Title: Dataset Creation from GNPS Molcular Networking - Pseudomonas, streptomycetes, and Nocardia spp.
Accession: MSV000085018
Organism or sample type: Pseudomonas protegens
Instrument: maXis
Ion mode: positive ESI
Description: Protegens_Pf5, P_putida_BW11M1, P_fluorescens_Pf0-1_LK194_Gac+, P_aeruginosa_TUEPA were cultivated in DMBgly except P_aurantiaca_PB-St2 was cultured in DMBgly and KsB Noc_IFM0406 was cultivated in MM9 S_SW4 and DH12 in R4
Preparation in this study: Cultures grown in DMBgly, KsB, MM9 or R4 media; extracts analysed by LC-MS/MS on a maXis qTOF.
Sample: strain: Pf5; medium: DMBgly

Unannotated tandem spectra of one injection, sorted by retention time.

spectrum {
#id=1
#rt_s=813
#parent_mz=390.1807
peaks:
253.1341	100
235.1233	30
195.0920	18
254.1378	16
236.1271	5
196.0944	3
221.1074	3
370.1015	2
390.1805	2
}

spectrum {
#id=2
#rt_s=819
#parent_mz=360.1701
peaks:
223.1235	100
195.0921	32
224.1268	19
208.1000	13
221.1080	7
196.0955	5
222.1138	2
}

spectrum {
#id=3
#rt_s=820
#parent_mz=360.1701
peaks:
223.1234	100
195.0921	32
224.1268	19
208.0999	13
196.0954	5
221.1079	4
}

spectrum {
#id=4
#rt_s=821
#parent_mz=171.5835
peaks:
88.0138	100
122.0198	95
104.0092	88
150.0151	79
119.0372	79
132.0034	77
92.0258	57
84.9597	43
91.0410	31
88.9528	30
130.0079	30
105.0447	28
78.9966	26
132.0449	22
102.0202	20
108.9885	19
127.0018	19
99.0041	18
90.9034	17
93.0292	16
56.9639	14
121.0466	13
131.9302	12
79.0565	11
90.9764	11
117.0580	11
80.9918	11
88.9819	10
}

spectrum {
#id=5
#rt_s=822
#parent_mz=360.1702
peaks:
223.1234	100
195.0921	32
224.1268	19
208.0999	12
196.0955	5
221.1079	2
}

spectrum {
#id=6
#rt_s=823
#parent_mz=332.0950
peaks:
332.0959	100
181.0764	51
300.0774	10
182.0806	8
301.0815	2
195.0926	2
297.1240	1
330.1618	1
}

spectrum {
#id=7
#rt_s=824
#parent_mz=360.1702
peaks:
223.1234	100
195.0921	31
224.1267	18
208.1000	12
196.0954	4
}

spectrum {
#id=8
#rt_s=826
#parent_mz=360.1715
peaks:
223.1235	100
195.0921	29
224.1267	17
208.1000	11
196.0956	4
}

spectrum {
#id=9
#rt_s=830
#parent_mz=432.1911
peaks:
253.1341	100
295.1448	35
254.1371	17
296.1480	7
251.1185	3
267.1499	3
}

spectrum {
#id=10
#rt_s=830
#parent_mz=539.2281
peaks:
372.1714	100
373.1754	26
402.1809	23
354.1607	16
237.1394	9
223.1232	9
224.1312	8
384.1718	8
225.1376	8
403.1851	7
359.1634	7
355.1644	6
370.1548	4
374.1771	3
239.1202	2
}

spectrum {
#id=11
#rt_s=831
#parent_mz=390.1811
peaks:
253.1342	100
235.1236	41
254.1375	19
211.0871	11
236.1271	7
193.0772	3
}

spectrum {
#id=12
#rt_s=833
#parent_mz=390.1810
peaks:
253.1341	100
235.1235	40
254.1374	19
211.0871	11
236.1267	7
193.0764	3
}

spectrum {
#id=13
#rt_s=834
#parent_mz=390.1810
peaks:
253.1341	100
235.1236	38
254.1375	18
211.0872	11
236.1272	7
193.0762	3
212.0909	2
}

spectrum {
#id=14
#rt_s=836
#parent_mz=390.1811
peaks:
253.1341	100
235.1236	39
254.1374	18
211.0869	12
236.1273	7
193.0759	2
212.0905	2
}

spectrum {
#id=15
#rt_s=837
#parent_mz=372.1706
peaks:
235.1236	100
220.1001	25
233.1082	22
236.1270	20
237.1389	10
219.0922	9
234.1135	5
221.1029	4
307.0544	3
}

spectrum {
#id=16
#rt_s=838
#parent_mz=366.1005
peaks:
229.0533	100
231.0503	31
230.0564	16
193.0766	8
194.0837	6
232.0535	3
}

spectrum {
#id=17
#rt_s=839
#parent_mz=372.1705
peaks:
235.1236	100
220.1001	28
233.1079	23
236.1271	19
219.0920	9
237.1387	8
234.1136	7
221.1038	4
211.1237	3
307.0549	2
}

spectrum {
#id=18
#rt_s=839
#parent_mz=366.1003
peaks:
229.0533	100
231.0505	28
230.0564	16
193.0766	7
194.0840	6
232.0539	3
}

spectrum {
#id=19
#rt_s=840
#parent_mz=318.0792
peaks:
318.0800	100
283.1108	7
282.1047	4
290.0921	3
287.0949	3
272.0836	2
185.0710	2
262.1006	2
269.0854	2
276.1625	1
271.0826	1
303.1856	1
273.0673	1
209.1071	1
255.0945	1
182.0829	1
217.0540	1
}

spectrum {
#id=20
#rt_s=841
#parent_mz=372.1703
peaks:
235.1234	100
220.1000	25
237.1389	23
233.1080	21
236.1266	18
219.0924	9
211.1233	7
234.1137	5
221.1035	4
307.0551	3
238.1425	3
195.0914	2
}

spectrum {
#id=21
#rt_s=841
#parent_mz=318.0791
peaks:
318.0801	100
282.1043	7
283.1108	5
272.0824	4
290.0934	4
287.0959	2
262.0974	2
269.0840	2
276.1638	1
120.0446	1
284.1138	1
185.0712	1
273.0661	1
289.0928	1
303.1836	1
225.1013	1
271.0815	1
288.0973	1
277.1690	1
297.9361	1
296.9359	1
}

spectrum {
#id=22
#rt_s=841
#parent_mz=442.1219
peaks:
442.1229	100
424.1124	80
239.0819	26
425.1152	22
221.0715	6
382.1014	6
265.1337	5
240.0858	4
426.1113	4
305.0752	3
406.1013	3
306.1237	3
381.0929	3
263.0641	2
307.0543	2
306.0733	2
309.1621	2
400.1134	2
288.1129	2
}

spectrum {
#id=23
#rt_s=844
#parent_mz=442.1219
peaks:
442.1228	100
424.1122	81
239.0822	26
425.1154	21
265.1343	14
307.1443	6
382.1022	6
426.1138	5
306.1251	5
221.0710	5
305.0753	4
309.1594	4
240.0856	3
288.1141	3
406.1010	3
266.1372	2
307.1798	2
263.0651	2
396.1155	2
251.1173	2
267.1496	2
}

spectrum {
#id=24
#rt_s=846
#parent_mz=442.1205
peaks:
442.1236	100
424.1119	82
239.0821	36
265.1343	27
425.1155	24
309.1602	15
307.1441	14
382.1040	8
426.1151	6
221.0710	5
240.0845	5
305.0750	5
263.1564	5
307.0535	4
306.1228	4
263.0652	4
281.1667	4
252.1240	3
95.0853	3
288.1125	3
267.1515	2
307.1818	2
247.1234	2
308.1489	2
406.1031	2
251.1161	2
289.1702	2
330.1256	2
}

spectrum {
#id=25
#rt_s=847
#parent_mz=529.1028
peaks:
335.0759	100
173.0508	50
336.0788	24
172.0440	24
163.0334	23
128.0526	15
162.0251	15
174.0571	14
324.0844	13
337.0718	11
307.0526	8
325.0660	7
206.0294	7
306.0702	7
175.0465	7
101.0299	6
334.0687	5
146.0277	4
189.0498	4
350.0989	4
129.0572	3
260.0382	3
366.1628	2
338.0758	2
114.0376	2
263.0304	2
}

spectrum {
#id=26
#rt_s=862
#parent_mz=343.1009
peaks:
343.1019	100
222.0046	62
190.0325	43
191.0394	15
192.0480	13
223.0096	12
225.0492	8
178.0323	8
224.0004	7
224.0198	5
219.0588	4
208.0445	3
100.0220	3
276.0152	3
277.0655	2
120.0447	2
192.0294	2
201.9988	1
193.0517	1
314.0933	1
226.0516	1
225.0054	1
88.0213	1
}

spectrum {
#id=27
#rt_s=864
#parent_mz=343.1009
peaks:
343.1019	100
222.0047	52
190.0325	38
191.0387	13
192.0477	11
223.0091	10
224.0203	7
225.0489	7
224.0005	6
178.0327	5
219.0601	4
314.0941	3
276.0144	2
208.0425	2
120.0449	2
193.0504	2
192.0284	2
225.0062	2
100.0216	1
277.0656	1
88.0219	1
194.0450	1
}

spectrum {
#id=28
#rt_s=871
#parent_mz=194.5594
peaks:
191.0404	100
180.0686	82
179.0609	20
192.0435	13
181.0723	12
120.0444	6
193.0371	4
}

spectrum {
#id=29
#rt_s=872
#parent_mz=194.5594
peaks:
191.0404	100
180.0685	90
179.0609	20
192.0434	14
181.0719	12
120.0451	5
193.0369	5
186.0558	2
110.0093	2
}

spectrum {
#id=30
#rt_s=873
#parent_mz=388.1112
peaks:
388.1124	100
370.1019	98
371.1050	25
251.0644	9
372.1029	6
190.0328	5
252.0701	3
177.0886	3
218.0844	3
234.1032	2
207.0985	2
}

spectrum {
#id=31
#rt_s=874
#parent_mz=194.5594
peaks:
191.0405	100
180.0685	86
179.0607	22
181.0721	13
192.0435	11
120.0446	6
193.0365	5
186.0557	2
}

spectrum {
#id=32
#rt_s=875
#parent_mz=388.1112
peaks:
388.1124	100
370.1020	97
371.1052	25
251.0643	8
190.0327	5
207.0990	5
372.1028	4
177.0888	4
251.1553	3
252.0700	3
234.1032	3
249.1396	2
218.0843	2
}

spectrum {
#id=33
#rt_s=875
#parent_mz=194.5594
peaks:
191.0405	100
180.0685	86
179.0612	18
192.0437	16
181.0726	13
120.0447	9
110.0089	4
193.0369	3
186.0568	2
}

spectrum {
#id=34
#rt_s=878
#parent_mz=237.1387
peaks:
205.0167	100
217.0441	74
237.1387	69
137.0051	66
185.0718	33
187.0060	30
200.1073	29
218.0489	29
99.9878	28
207.0595	27
191.0411	25
58.9604	25
222.1150	23
206.0244	23
195.0917	23
207.0156	23
196.0989	19
120.0445	18
190.0314	17
222.0285	15
98.0062	15
176.0161	14
192.0421	14
132.0443	12
219.0551	11
138.0090	11
213.9227	10
201.0659	10
}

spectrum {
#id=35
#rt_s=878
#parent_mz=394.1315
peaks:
257.0845	100
259.0820	31
229.0537	31
258.0877	14
231.0502	10
242.0614	8
230.0566	5
260.0858	4
207.0987	3
177.0885	3
193.0765	2
253.1337	2
}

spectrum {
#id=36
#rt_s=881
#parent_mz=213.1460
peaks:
84.9600	100
213.1465	26
178.0327	21
211.0870	14
209.0710	14
181.0747	11
182.0845	9
211.1226	9
125.9862	8
195.0920	8
211.1440	7
179.0365	6
120.0438	6
70.0645	6
180.0280	6
82.0141	5
56.9645	5
97.9911	5
193.0765	5
88.9519	5
183.0922	5
191.0403	5
197.0704	5
194.0149	4
114.9710	4
187.1229	4
90.9035	4
209.1083	3
}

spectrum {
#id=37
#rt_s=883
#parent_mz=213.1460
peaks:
84.9598	100
213.1470	37
211.1227	28
211.0874	12
178.0325	11
182.0817	9
143.9968	9
125.9851	9
209.0724	8
195.0910	8
88.9522	7
97.9917	6
70.0642	5
208.0999	5
211.0641	5
181.0758	4
95.0860	4
191.0388	4
105.0463	4
193.0777	4
198.0914	4
86.9554	3
100.0253	3
168.0857	3
82.0147	3
207.0918	3
128.9885	3
147.0278	3
}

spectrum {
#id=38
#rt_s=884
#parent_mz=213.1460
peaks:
84.9597	100
213.1462	37
70.0656	13
182.0836	13
181.0756	12
211.0860	12
211.1247	10
185.0705	9
178.0315	9
125.9855	6
193.0764	6
183.0930	4
196.1009	4
86.0966	4
131.9300	4
167.0598	4
120.0446	4
211.0629	4
209.0693	4
97.9918	3
195.0896	3
114.9717	3
99.9707	3
93.0694	3
99.9882	3
211.2182	3
100.9903	3
207.0873	3
}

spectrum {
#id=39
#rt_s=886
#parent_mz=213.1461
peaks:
84.9599	100
213.1462	47
185.0707	26
178.0325	15
211.1226	14
181.0756	13
195.0927	8
211.0893	8
167.0617	7
186.0757	6
211.2167	6
73.0109	6
195.0580	5
58.9606	5
182.0896	5
143.9986	5
77.0376	5
120.0461	5
211.1479	5
128.9865	5
88.0393	5
157.9940	5
125.9859	4
183.1499	4
198.0910	4
209.1064	4
130.0674	4
70.0652	4
}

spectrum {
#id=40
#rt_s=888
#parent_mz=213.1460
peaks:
84.9599	100
185.0710	31
182.0833	22
178.0336	16
213.1472	14
211.0897	14
211.1240	13
120.0452	11
209.0699	8
70.0660	8
207.0914	8
98.9764	8
193.0742	7
86.0965	7
181.0760	7
167.0602	6
140.9184	6
133.0337	5
102.9693	5
186.0757	5
211.1420	5
75.0065	5
131.9306	5
88.9539	5
58.9606	5
183.0909	5
186.0907	5
116.0007	5
}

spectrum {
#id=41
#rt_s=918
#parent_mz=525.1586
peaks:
388.1122	100
370.1013	58
347.1271	42
389.1159	25
371.1047	15
348.1304	10
329.1168	6
390.1135	6
251.0648	4
424.0351	4
390.0456	4
372.1342	3
372.1008	2
235.0870	2
330.1191	2
}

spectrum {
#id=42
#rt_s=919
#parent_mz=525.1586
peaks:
388.1123	100
370.1017	57
347.1272	43
389.1154	27
371.1049	14
348.1303	10
329.1165	8
390.1142	5
372.1015	4
251.0644	4
224.0828	3
235.0869	2
}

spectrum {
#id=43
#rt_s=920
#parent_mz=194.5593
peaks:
110.0082	100
120.0447	77
128.0199	69
84.9604	50
58.9607	45
135.0440	37
131.0013	37
111.0092	33
193.0543	32
98.0964	28
175.1559	26
76.9705	25
130.0663	24
156.9638	21
121.0493	20
191.0403	19
72.0798	18
83.0151	18
86.9922	16
129.0233	15
179.0623	15
99.9865	15
119.0367	15
153.0015	14
82.0136	13
163.0398	13
116.1058	13
180.0685	13
}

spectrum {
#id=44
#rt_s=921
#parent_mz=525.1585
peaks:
388.1121	100
370.1017	54
347.1273	50
389.1158	27
371.1046	13
348.1308	12
329.1164	8
390.1123	7
386.0960	4
372.1025	3
251.0639	3
224.0832	2
311.1062	2
}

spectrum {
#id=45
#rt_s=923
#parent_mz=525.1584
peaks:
388.1121	100
347.1270	54
370.1015	54
389.1152	25
371.1047	14
348.1302	13
329.1159	9
386.0966	7
390.1133	6
372.1034	4
251.0634	4
224.0822	3
387.0997	3
311.1054	2
235.0869	2
349.1336	2
}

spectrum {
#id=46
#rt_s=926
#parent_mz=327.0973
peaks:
263.0820	100
264.0853	20
190.0323	19
162.0552	12
172.0430	9
128.0529	7
146.0271	5
291.0772	4
120.0443	4
132.0448	3
144.0451	3
325.0689	3
150.0549	2
191.0352	2
265.0883	2
163.0587	2
}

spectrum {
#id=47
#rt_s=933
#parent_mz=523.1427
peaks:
307.0543	100
325.0650	60
386.0968	32
308.0574	19
199.0872	17
326.0681	12
387.1000	9
309.0520	5
327.0631	3
267.0591	3
120.0445	3
200.0906	2
190.0323	2
}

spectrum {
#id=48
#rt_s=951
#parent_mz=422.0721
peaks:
289.0098	100
404.0625	36
422.0731	36
290.0124	30
333.9896	21
307.0202	17
406.0606	11
291.0070	9
405.0655	7
293.0054	6
300.0018	6
334.9923	6
301.0089	6
308.0226	5
287.0149	4
190.0331	4
368.0860	4
276.9320	3
274.9943	3
285.0255	3
386.0969	3
407.0625	3
332.9820	3
294.9425	2
419.2322	2
335.9864	2
369.0905	2
298.9943	2
}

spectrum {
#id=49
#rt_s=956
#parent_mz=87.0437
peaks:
87.0441	100
72.9373	17
70.0650	12
81.9372	7
56.9647	6
55.9346	5
84.9590	3
70.9421	2
57.9349	2
79.9414	2
71.9402	1
63.9984	1
55.9779	1
}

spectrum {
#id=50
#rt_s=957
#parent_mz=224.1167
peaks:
87.0441	100
219.0909	26
201.0803	13
88.0474	9
217.0752	6
98.9756	5
178.0327	4
206.0273	4
208.0439	4
120.0444	4
89.0595	3
220.0943	2
193.0750	2
}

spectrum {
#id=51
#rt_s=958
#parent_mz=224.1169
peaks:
87.0441	100
219.0907	20
201.0804	12
88.0476	8
208.0427	5
217.0748	5
206.0278	4
178.0322	3
120.0447	3
98.9755	3
89.0600	3
175.0650	3
}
